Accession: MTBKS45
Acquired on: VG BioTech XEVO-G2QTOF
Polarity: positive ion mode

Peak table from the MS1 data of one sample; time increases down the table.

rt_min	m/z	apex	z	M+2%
9.84	140.996	6.2e2	-	-
9.85	308.230	4.4e2	-	-
9.85	353.702	7.4e2	-	-
9.85	223.991	6.1e2	-	-
9.85	182.962	4.4e2	-	-
9.85	284.907	3.5e2	-	-
9.85	135.118	6.5e2	-	-
9.86	251.203	5.9e2	-	-
9.86	121.102	4.2e2	-	-
9.86	205.196	5.6e2	-	-
9.86	90.501	4.2e2	-	-
9.86	102.129	4.2e2	-	-
9.86	354.698	3.7e2	2	-
9.86	139.111	3.4e2	-	-
9.86	149.134	6.2e2	-	-
9.86	211.597	4.6e2	-	-
9.86	383.149	3.5e2	-	-
9.86	147.118	3.4e2	-	-
9.87	454.293	5.8e2	-	-
9.87	308.234	5.5e2	-	-
9.87	374.157	3.4e2	-	-
9.87	121.104	3.6e2	-	-
9.87	281.177	4.6e2	-	-
9.89	91.501	4.8e2	-	-
9.89	156.993	4.0e2	-	-
9.90	110.523	3.6e2	-	-
9.90	114.017	3.9e2	-	-
9.90	284.918	3.4e2	-	-
9.90	90.497	3.4e2	-	-
9.91	140.995	5.4e2	-	-
9.92	102.127	4.4e2	-	-
9.92	182.965	3.7e2	-	-
9.92	171.151	3.6e2	-	-
9.93	143.957	4.0e2	-	-
9.93	140.992	4.0e2	-	-
9.94	215.177	4.1e2	-	-
9.94	182.989	4.0e2	-	-
9.95	233.191	3.6e2	-	-
9.95	158.963	6.8e2	-	-
9.96	141.959	4.7e2	-	-
9.96	140.996	6.8e2	-	-
9.96	89.507	5.2e2	-	-
9.96	99.514	4.4e2	-	-
9.96	284.911	5.0e2	-	-
9.97	131.534	4.5e2	-	-
9.97	496.346	3.6e2	-	-
9.97	243.883	4.0e2	-	-
9.98	284.913	5.0e2	-	-
9.98	143.960	4.2e2	-	-
9.98	158.962	8.2e2	-	-
9.99	182.963	5.1e2	-	-
9.99	186.957	5.8e2	-	-
10.00	425.292	4.9e2	1	-
10.00	195.994	4.5e2	-	-
10.00	114.018	4.0e2	-	-
10.00	141.961	3.5e2	-	-
10.01	326.239	3.5e2	-	-
10.02	233.193	8.4e2	-	-
10.02	215.183	5.8e2	-	-
10.03	182.961	3.8e2	-	-
10.03	331.284	4.0e2	-	-
10.03	356.157	3.6e2	-	-
10.03	178.992	3.5e2	-	-
10.03	182.988	3.8e2	-	-
10.03	313.275	4.1e2	-	-
10.03	137.966	3.6e2	-	-
10.04	186.983	8.0e2	-	-
10.04	223.990	6.5e2	-	-
10.04	243.884	3.6e2	-	-
10.04	143.960	4.0e2	-	-
10.04	91.506	6.9e2	-	-
10.04	182.959	3.6e2	-	-
10.04	286.908	3.6e2	-	-
10.05	156.991	4.6e2	-	-
10.05	89.507	5.4e2	-	-
10.05	171.150	4.2e2	-	-
10.06	182.962	5.7e2	-	-
10.06	284.912	4.3e2	-	-
10.06	178.992	4.0e2	-	-
10.07	102.127	4.7e2	-	-
10.07	186.957	4.0e2	-	-
10.07	160.983	3.4e2	-	-
10.07	109.523	3.4e2	-	-
10.07	143.958	3.5e2	-	-
10.08	102.129	4.2e2	-	-
10.08	178.991	3.5e2	-	-
10.08	143.963	3.6e2	-	-
10.08	271.985	7.2e2	-	-
10.09	277.118	5.7e2	1	-
10.09	223.989	6.9e2	-	-
10.09	907.584	4.6e2	-	-
10.09	271.982	7.8e2	-	-
10.09	89.507	5.3e2	-	-
10.09	510.206	4.6e2	-	-
10.09	131.533	4.1e2	-	-
10.10	907.569	6.0e2	-	-
10.10	171.153	5.9e2	-	-
10.10	239.238	6.3e2	-	-
10.10	510.217	4.0e2	-	-
10.10	277.624	4.0e2	-	-
10.10	907.582	5.5e2	1	-
10.10	195.998	3.4e2	-	-
10.11	141.981	4.3e2	-	-
10.11	503.279	8.5e2	2	-
10.11	518.328	3.8e2	-	-
10.11	949.626	8.4e2	1	-
10.11	504.278	4.9e2	-	-
10.11	276.632	6.2e2	-	-
10.12	992.686	7.5e2	-	-
10.12	525.804	6.3e2	-	-
10.12	949.602	3.6e2	-	-
10.12	299.146	3.7e2	-	-
10.12	279.093	3.6e2	-	-
10.12	993.682	4.8e2	-	-
10.12	518.322	4.5e2	-	-
10.12	504.273	4.3e2	-	-
10.12	574.261	3.4e2	-	-
10.12	314.030	8.0e2	-	-
10.12	295.646	5.5e2	-	-
10.12	772.964	5.9e2	2	-
10.13	316.027	3.4e2	-	-
10.13	523.299	8.4e2	-	-
10.13	478.328	5.1e2	-	-
10.13	299.140	3.5e2	-	-
10.13	275.632	3.4e2	-	-
10.13	195.993	3.4e2	-	-
10.13	771.970	6.5e2	-	-
10.13	158.963	6.4e2	-	-
10.13	395.219	4.6e2	-	-
10.13	522.796	4.4e2	-	-
10.13	298.647	7.6e2	-	-
10.13	267.649	6.1e2	2	-
10.13	296.648	5.5e2	-	-
10.14	156.992	3.6e2	-	-
10.14	478.335	5.7e2	-	-
10.14	395.216	4.0e2	-	-
10.14	523.803	3.5e2	-	-
10.14	772.976	3.5e2	-	-
10.14	277.178	6.4e2	-	-
10.14	499.342	4.5e2	-	-
10.14	316.024	4.3e2	-	-
10.16	182.988	3.7e2	-	-
10.16	295.647	3.6e2	-	-
10.16	89.507	5.1e2	-	-
10.16	140.999	4.6e2	-	-
10.16	143.962	3.7e2	-	-
10.16	455.295	4.7e2	-	-
10.16	195.996	4.0e2	-	-
10.17	109.521	3.6e2	-	-
10.17	399.250	6.5e2	-	-
10.18	298.147	5.4e2	-	-
10.18	178.992	3.4e2	-	-
10.18	143.960	4.3e2	-	-
10.19	91.500	3.9e2	-	-
10.19	284.912	4.9e2	-	-
10.20	102.129	5.9e2	-	-
10.20	178.991	3.4e2	-	-
10.20	129.057	5.0e2	-	-
10.20	142.991	4.0e2	-	-
10.20	182.962	5.6e2	-	-
10.20	99.513	4.6e2	-	-
10.20	171.151	4.0e2	-	-
10.20	131.534	6.7e2	-	-
10.21	282.176	4.1e2	-	-
10.21	89.506	5.1e2	-	-
10.21	143.958	3.8e2	-	-
10.21	114.017	3.5e2	-	-
10.21	186.958	5.9e2	-	-
10.22	182.986	3.7e2	-	-
10.22	101.061	8.0e2	-	-
10.22	195.991	3.6e2	-	-
10.23	89.507	4.6e2	-	-
10.23	260.196	3.9e2	-	-
10.23	300.076	5.0e2	-	-
10.23	171.148	3.6e2	-	-
10.23	110.521	5.2e2	-	-
10.24	182.988	4.0e2	-	-
10.24	144.983	3.5e2	-	-
10.24	201.975	3.5e2	-	-
10.24	143.962	3.5e2	-	-
10.24	137.965	3.5e2	-	-
10.25	178.991	3.4e2	-	-
10.25	91.508	3.7e2	-	-
10.26	89.507	4.8e2	-	-
10.26	284.915	5.2e2	-	-
10.27	91.498	3.9e2	-	-
10.27	158.962	6.5e2	-	-
10.28	481.311	3.8e2	-	-
10.28	223.990	8.0e2	-	-
10.28	153.961	3.7e2	-	-
10.28	140.996	7.5e2	-	-
10.29	182.963	5.9e2	-	-
10.29	186.958	4.7e2	-	-
10.29	454.294	3.7e2	-	-
10.30	156.992	5.1e2	-	-
10.30	284.913	6.0e2	-	-
10.30	91.507	4.6e2	-	-
10.30	91.500	6.2e2	-	-
10.31	496.332	5.2e2	-	-
10.31	289.642	3.5e2	-	-
